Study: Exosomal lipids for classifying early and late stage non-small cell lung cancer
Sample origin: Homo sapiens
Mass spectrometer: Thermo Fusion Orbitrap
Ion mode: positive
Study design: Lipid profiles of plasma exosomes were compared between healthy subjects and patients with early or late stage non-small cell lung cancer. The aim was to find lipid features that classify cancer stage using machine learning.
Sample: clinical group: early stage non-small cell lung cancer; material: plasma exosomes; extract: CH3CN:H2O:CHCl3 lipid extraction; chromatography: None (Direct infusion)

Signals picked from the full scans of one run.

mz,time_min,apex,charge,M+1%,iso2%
205.159,2.80,7.3e4,-,-,-
299.314,2.80,7.2e4,-,-,-
431.238,2.80,6.0e4,-,-,-
212.149,2.80,5.4e4,-,-,-
638.608,2.80,4.8e4,-,-,-
496.340,2.80,4.6e4,-,-,-
602.098,2.80,4.5e4,-,-,-
893.700,2.80,4.2e4,-,-,-
788.611,2.80,4.1e4,-,-,-
537.169,2.80,3.9e4,-,-,-
551.217,2.80,3.6e4,-,-,-
284.331,2.80,3.3e4,-,-,-
236.209,2.80,3.3e4,-,-,-
287.222,2.80,2.8e4,-,-,-
219.174,2.89,2.4e6,1,14,-
195.123,2.89,5.6e5,1,8,-
161.096,2.89,2.0e5,-,-,-
569.433,2.89,1.5e5,1,39,-
180.138,2.89,1.0e5,-,-,-
304.248,2.89,8.7e4,-,-,-
239.091,2.89,7.8e4,-,-,-
400.379,2.89,6.3e4,-,-,-
268.191,2.89,4.8e4,-,-,-
533.341,2.89,4.1e4,-,-,-
666.640,2.89,4.0e4,-,-,-
312.253,2.89,3.2e4,-,-,-
792.605,2.89,3.2e4,-,-,-
300.202,2.98,5.4e5,-,-,-
223.133,2.98,2.3e5,-,-,-
207.174,2.98,1.9e5,-,-,-
210.170,2.98,1.5e5,-,-,-
237.148,2.98,1.4e5,-,-,-
253.180,2.98,1.2e5,-,-,-
264.196,2.98,1.2e5,-,-,-
225.149,2.98,1.0e5,-,-,-
265.180,2.98,9.8e4,-,-,-
207.102,2.98,9.3e4,-,-,-
738.647,2.98,8.1e4,-,-,-
236.177,2.98,8.0e4,-,-,-
203.143,2.98,6.5e4,-,-,-
759.221,2.98,6.1e4,-,-,-
263.164,2.98,6.1e4,-,-,-
195.138,2.98,6.1e4,-,-,-
163.112,2.98,5.6e4,-,-,-
627.475,2.98,5.5e4,-,-,-
469.329,2.98,5.2e4,-,-,-
551.444,2.98,4.7e4,-,-,-
822.755,2.98,4.4e4,-,-,-
323.222,2.98,4.3e4,-,-,-
311.222,2.98,4.0e4,-,-,-
340.348,2.98,3.9e4,-,-,-
503.410,2.98,3.8e4,-,-,-
614.418,2.98,3.8e4,-,-,-
180.110,2.98,3.6e4,-,-,-
750.559,2.98,3.3e4,-,-,-
597.092,2.98,2.8e4,-,-,-
235.169,3.07,9.4e5,1,14,-
209.117,3.07,5.4e5,-,-,-
249.185,3.07,3.2e5,1,18,-
277.216,3.07,2.2e5,1,20,-
217.159,3.07,2.1e5,-,-,-
681.420,3.07,1.7e5,1,53,31
583.470,3.07,1.6e5,-,-,-
295.190,3.07,1.4e5,-,-,-
252.159,3.07,1.3e5,-,-,-
251.164,3.07,1.3e5,-,-,-
875.789,3.07,1.2e5,-,-,-
579.518,3.07,1.1e5,-,-,-
606.546,3.07,9.4e4,1,40,-
193.159,3.07,9.0e4,-,-,-
281.175,3.07,8.9e4,-,-,-
603.394,3.07,8.7e4,-,-,-
281.211,3.07,7.7e4,-,-,-
533.456,3.07,6.5e4,-,-,-
531.468,3.07,6.2e4,-,-,-
328.248,3.07,5.9e4,-,-,-
878.816,3.07,5.6e4,-,-,-
279.195,3.07,5.6e4,-,-,-
474.402,3.07,5.3e4,-,-,-
312.217,3.07,5.3e4,-,-,-
189.164,3.07,5.3e4,-,-,-
584.462,3.07,5.1e4,-,-,-
244.154,3.07,4.9e4,-,-,-
263.201,3.07,4.6e4,-,-,-
309.206,3.07,4.6e4,-,-,-
372.347,3.07,4.6e4,-,-,-
295.227,3.07,4.4e4,-,-,-
219.138,3.07,4.4e4,-,-,-
278.211,3.07,4.2e4,-,-,-
289.177,3.07,4.2e4,-,-,-
340.357,3.07,4.1e4,-,-,-
247.169,3.07,4.0e4,-,-,-
813.685,3.07,3.9e4,-,-,-
257.179,3.07,3.9e4,-,-,-
284.295,3.07,3.9e4,-,-,-
616.439,3.07,3.9e4,-,-,-
293.211,3.07,3.7e4,-,-,-
433.331,3.07,3.7e4,-,-,-
279.232,3.07,3.6e4,-,-,-
309.242,3.07,3.4e4,-,-,-
531.408,3.16,1.0e5,-,-,-
723.509,3.16,7.6e4,-,-,-
241.107,3.16,5.5e4,-,-,-
685.203,3.16,5.2e4,-,-,-
718.837,3.16,4.8e4,-,-,-
611.501,3.16,4.5e4,-,-,-
678.902,3.16,4.4e4,-,-,-
195.174,3.16,3.6e4,-,-,-
378.900,3.16,3.5e4,-,-,-
310.201,3.16,3.3e4,-,-,-
522.597,3.16,3.1e4,-,-,-
829.799,3.25,2.3e5,1,46,-
582.465,3.25,1.5e5,-,-,-
876.801,3.25,1.4e5,1,53,-
302.196,3.25,1.2e5,-,-,-
419.316,3.25,8.7e4,-,-,-
564.429,3.25,8.0e4,-,-,-
505.425,3.25,6.1e4,-,-,-
242.925,3.25,5.7e4,-,-,-
317.209,3.25,5.4e4,-,-,-
286.201,3.25,4.8e4,-,-,-
828.810,3.25,3.5e4,-,-,-
340.197,3.25,3.3e4,-,-,-
389.269,3.25,3.1e4,-,-,-
388.128,3.34,6.2e4,-,-,-
514.875,3.34,6.1e4,-,-,-
610.915,3.34,6.0e4,-,-,-
593.489,3.34,5.5e4,-,-,-
342.212,3.34,3.6e4,-,-,-
448.350,3.34,3.5e4,-,-,-
573.160,3.34,3.3e4,-,-,-
430.244,3.43,2.5e5,1,21,-
209.154,3.43,8.0e4,-,-,-
542.927,3.43,5.5e4,-,-,-
271.319,3.43,4.8e4,-,-,-
567.892,3.43,4.4e4,-,-,-
202.078,3.52,3.3e6,1,18,-
203.086,3.52,1.1e6,1,16,-
462.147,3.52,7.4e5,-,-,-
786.601,3.52,3.7e5,1,44,-
676.681,3.52,3.4e5,-,-,-
279.159,3.52,2.5e5,1,18,-
235.206,3.52,2.2e5,1,16,-
782.570,3.52,1.9e5,-,-,-
1194.818,3.52,1.6e5,-,-,-
355.070,3.52,1.5e5,-,-,-
167.070,3.52,1.4e5,-,-,-
688.551,3.52,1.4e5,-,-,-
766.531,3.52,1.4e5,-,-,-
810.601,3.52,1.3e5,-,-,-
761.588,3.52,1.2e5,-,-,-
424.282,3.52,1.1e5,-,-,-
752.607,3.52,1.1e5,-,-,-
259.190,3.52,1.0e5,-,-,-
642.618,3.52,9.5e4,1,51,-
177.091,3.52,8.3e4,-,-,-
429.089,3.52,7.9e4,-,-,-
371.316,3.52,7.2e4,-,-,-
901.805,3.52,6.8e4,-,-,-
1216.750,3.52,6.5e4,-,-,-
899.789,3.52,5.6e4,-,-,-
851.789,3.52,4.9e4,-,-,-
904.833,3.52,4.6e4,-,-,-
530.469,3.52,4.1e4,-,-,-
896.719,3.52,4.1e4,-,-,-
465.143,3.52,4.1e4,-,-,-
233.150,3.52,4.1e4,-,-,-
186.149,3.52,4.0e4,-,-,-
321.315,3.52,3.8e4,-,-,-
234.134,3.52,3.7e4,-,-,-
686.200,3.52,3.7e4,-,-,-
780.552,3.52,3.6e4,-,-,-
734.569,3.52,3.5e4,-,-,-
687.413,3.52,3.3e4,-,-,-
447.117,3.61,7.7e4,-,-,-
668.625,3.61,7.5e4,-,-,-
408.308,3.61,6.5e4,-,-,-
415.212,3.61,5.7e4,-,-,-
239.162,3.61,5.4e4,-,-,-
359.204,3.61,4.8e4,-,-,-
703.408,3.61,4.2e4,-,-,-
445.288,3.61,3.3e4,-,-,-
300.253,3.61,3.1e4,-,-,-
173.450,3.70,8.9e4,-,-,-
352.898,3.70,4.4e4,-,-,-
585.359,3.70,4.0e4,-,-,-
616.773,3.79,6.2e4,-,-,-
611.184,3.79,5.4e4,-,-,-
689.563,3.79,4.3e4,-,-,-
555.354,3.79,3.8e4,-,-,-
261.185,3.88,9.5e4,-,-,-
626.844,3.88,4.1e4,-,-,-
216.923,3.88,3.7e4,-,-,-
739.650,3.88,3.4e4,-,-,-
784.585,3.97,1.5e5,-,-,-
788.616,3.97,3.7e4,-,-,-
832.241,3.97,3.1e4,-,-,-
300.202,4.06,5.0e5,-,-,-
783.573,4.06,8.7e4,-,-,-
360.324,4.15,4.5e5,-,-,-
533.341,4.15,3.3e4,-,-,-
372.101,4.24,1.1e5,-,-,-
217.180,4.24,9.2e4,-,-,-
313.971,4.24,4.2e4,-,-,-
356.069,4.24,4.1e4,-,-,-
314.305,4.33,3.0e5,1,21,-
784.585,4.33,1.5e5,1,49,-
876.802,4.33,1.4e5,-,-,-
391.230,4.33,1.1e5,-,-,-
610.184,4.33,1.1e5,-,-,-
429.261,4.33,8.3e4,-,-,-
628.383,4.33,6.1e4,-,-,-
846.755,4.33,4.0e4,-,-,-
1210.813,4.33,3.7e4,-,-,-
413.266,4.42,1.2e6,1,24,-
316.256,4.42,1.6e5,-,-,-
681.637,4.42,8.3e4,-,-,-
808.585,4.42,5.4e4,-,-,-
767.534,4.42,5.2e4,-,-,-
326.217,4.42,4.5e4,-,-,-
641.149,4.42,4.1e4,-,-,-
569.385,4.42,3.9e4,-,-,-
357.236,4.42,3.6e4,-,-,-
685.436,4.51,6.7e5,-,-,-
300.326,4.51,2.1e5,1,21,-
308.134,4.51,1.7e5,-,-,-
173.450,4.51,1.2e5,-,-,-
446.120,4.51,1.2e5,-,-,-
410.472,4.51,7.8e4,-,-,-
1215.747,4.51,7.6e4,-,-,-
788.537,4.51,6.4e4,-,-,-
610.489,4.51,6.1e4,-,-,-
393.298,4.51,5.5e4,-,-,-
512.504,4.51,5.4e4,-,-,-
228.196,4.51,4.6e4,-,-,-
780.551,4.51,4.1e4,-,-,-
879.741,4.51,4.1e4,-,-,-
443.273,4.51,4.0e4,-,-,-
355.220,4.51,3.8e4,-,-,-
244.263,4.60,3.2e6,-,-,-
391.284,4.60,2.1e6,1,25,3
753.613,4.60,1.4e6,1,44,10
758.570,4.60,6.5e5,1,47,-
193.143,4.60,6.2e5,1,9,-
332.280,4.60,5.2e5,1,19,-
279.093,4.60,4.5e5,1,20,-
337.235,4.60,3.3e5,1,20,-
678.479,4.60,2.1e5,1,43,-
464.373,4.60,2.0e5,-,-,-
550.629,4.60,1.7e5,-,-,-
286.310,4.60,1.3e5,-,-,-
1195.821,4.60,1.3e5,1,37,-
758.222,4.60,1.2e5,-,-,-
386.238,4.60,9.7e4,-,-,-
652.500,4.60,9.2e4,-,-,-
538.162,4.60,8.1e4,-,-,-
355.368,4.60,6.3e4,-,-,-
711.548,4.60,6.2e4,-,-,-
214.253,4.60,5.5e4,-,-,-
618.406,4.60,5.2e4,-,-,-
312.290,4.60,4.5e4,-,-,-
441.298,4.60,4.0e4,-,-,-
498.327,4.60,3.8e4,-,-,-
288.290,4.69,3.5e6,1,17,-
270.279,4.69,1.7e6,1,17,-
338.342,4.69,1.6e6,1,23,3
272.295,4.69,1.2e6,1,17,-
286.274,4.69,1.0e6,-,-,-
316.321,4.69,9.5e5,1,20,-
300.202,4.69,6.6e5,-,-,-
239.149,4.69,6.0e5,1,9,-
228.269,4.69,5.8e5,-,-,-
258.279,4.69,4.4e5,-,-,-
316.212,4.69,4.4e5,-,-,-
445.120,4.69,3.7e5,1,15,-
371.101,4.69,3.7e5,1,11,-
369.352,4.69,3.2e5,1,27,-
268.263,4.69,2.4e5,-,-,-
737.546,4.69,2.1e5,-,-,-
463.146,4.69,2.0e5,-,-,-
590.426,4.69,1.9e5,1,36,-
874.786,4.69,1.9e5,-,-,-
565.362,4.69,1.8e5,-,-,-
722.505,4.69,1.8e5,-,-,-
671.574,4.69,1.7e5,1,52,-
680.633,4.69,1.6e5,-,-,-
784.585,4.69,1.6e5,-,-,-
330.300,4.69,1.5e5,-,-,-
200.237,4.69,1.4e5,-,-,-
271.274,4.69,1.4e5,-,-,-
256.300,4.69,1.3e5,-,-,-
684.203,4.69,1.2e5,-,-,-
300.290,4.69,1.1e5,-,-,-
700.484,4.69,1.1e5,1,37,-
215.125,4.69,1.1e5,-,-,-
202.180,4.69,1.1e5,-,-,-
872.770,4.69,1.0e5,1,59,-
361.327,4.69,1.0e5,-,-,-
703.575,4.69,9.7e4,-,-,-
388.342,4.69,9.2e4,-,-,-
584.357,4.69,9.1e4,-,-,-
775.595,4.69,8.4e4,1,55,-
635.456,4.69,7.7e4,-,-,-
902.817,4.69,7.7e4,1,73,-
399.246,4.69,7.5e4,-,-,-
574.380,4.69,7.0e4,-,-,-
422.290,4.69,6.7e4,-,-,-
736.433,4.69,6.5e4,-,-,-
459.280,4.69,6.2e4,-,-,-
834.754,4.69,6.0e4,-,-,-
188.128,4.69,5.8e4,-,-,-
217.107,4.69,5.7e4,-,-,-
1599.207,4.69,5.6e4,-,-,-
602.375,4.69,5.4e4,-,-,-
565.450,4.69,5.3e4,-,-,-
760.219,4.69,5.2e4,-,-,-
878.817,4.69,5.2e4,-,-,-
415.273,4.69,4.8e4,-,-,-
185.117,4.69,4.8e4,-,-,-
432.238,4.69,4.6e4,-,-,-
646.401,4.69,4.3e4,-,-,-
411.431,4.69,3.6e4,-,-,-
315.253,4.78,9.6e5,-,-,-
256.175,4.78,3.9e5,-,-,-
686.439,4.78,3.0e5,1,23,-
529.399,4.78,2.7e5,1,38,-
270.315,4.78,2.6e5,-,-,-
546.400,4.78,1.7e5,1,36,-
906.710,4.78,1.5e5,-,-,-
502.374,4.78,1.1e5,-,-,-
850.786,4.78,8.3e4,-,-,-
244.191,4.78,7.4e4,-,-,-
760.822,4.78,7.3e4,-,-,-
810.557,4.78,7.1e4,-,-,-
624.236,4.78,6.9e4,-,-,-
692.480,4.78,6.1e4,-,-,-
691.622,4.78,5.7e4,-,-,-
934.741,4.78,5.4e4,-,-,-
553.390,4.78,5.1e4,-,-,-
421.259,4.78,4.6e4,-,-,-
283.263,4.78,4.3e4,-,-,-
294.240,4.78,3.9e4,-,-,-
245.267,4.87,5.0e5,1,8,-
298.310,4.87,3.7e5,-,-,-
474.291,4.87,1.3e5,-,-,-
652.412,4.87,1.0e5,-,-,-
744.510,4.87,8.5e4,-,-,-
848.770,4.87,8.3e4,-,-,-
236.113,4.87,7.3e4,-,-,-
898.786,4.87,7.0e4,-,-,-
173.450,4.87,6.9e4,-,-,-
570.458,4.87,6.5e4,-,-,-
452.278,4.87,5.6e4,-,-,-
310.238,4.87,4.2e4,-,-,-
566.889,4.96,4.5e5,-,-,-
634.876,4.96,3.3e5,-,-,-
702.864,4.96,2.7e5,-,-,-
624.847,4.96,1.3e5,-,-,-
770.851,4.96,1.3e5,-,-,-
562.343,4.96,1.2e5,-,-,-
692.835,4.96,1.2e5,-,-,-
302.269,4.96,1.2e5,-,-,-
838.838,4.96,1.0e5,-,-,-
317.215,4.96,8.0e4,-,-,-
677.685,4.96,7.6e4,-,-,-
465.377,4.96,7.0e4,-,-,-
811.604,4.96,6.1e4,-,-,-
472.902,4.96,5.9e4,-,-,-
640.833,4.96,4.8e4,-,-,-
436.870,4.96,4.8e4,-,-,-
828.809,4.96,4.6e4,-,-,-
333.319,4.96,4.1e4,-,-,-
536.165,5.05,2.9e5,1,38,-
283.175,5.05,2.7e5,-,-,-
464.143,5.05,1.6e5,-,-,-
520.421,5.05,1.1e5,-,-,-
556.860,5.05,1.1e5,-,-,-
656.458,5.05,1.0e5,-,-,-
760.577,5.05,6.8e4,-,-,-
696.526,5.05,6.7e4,-,-,-
572.845,5.05,6.5e4,-,-,-
259.282,5.05,6.4e4,-,-,-
895.715,5.05,6.0e4,-,-,-
566.463,5.05,6.0e4,-,-,-
256.263,5.05,5.8e4,-,-,-
666.391,5.05,5.7e4,-,-,-
650.396,5.05,5.5e4,-,-,-
336.326,5.05,5.3e4,-,-,-
622.365,5.05,4.8e4,-,-,-
269.267,5.05,4.4e4,-,-,-
606.871,5.05,4.4e4,-,-,-
244.263,5.14,3.2e6,-,-,-
608.385,5.14,3.1e5,1,30,-
634.453,5.14,2.1e5,-,-,-
272.258,5.14,1.9e5,-,-,-
287.277,5.14,1.8e5,-,-,-
217.084,5.14,1.5e5,-,-,-
564.447,5.14,1.4e5,-,-,-
430.265,5.14,1.3e5,-,-,-
550.217,5.14,1.3e5,-,-,-
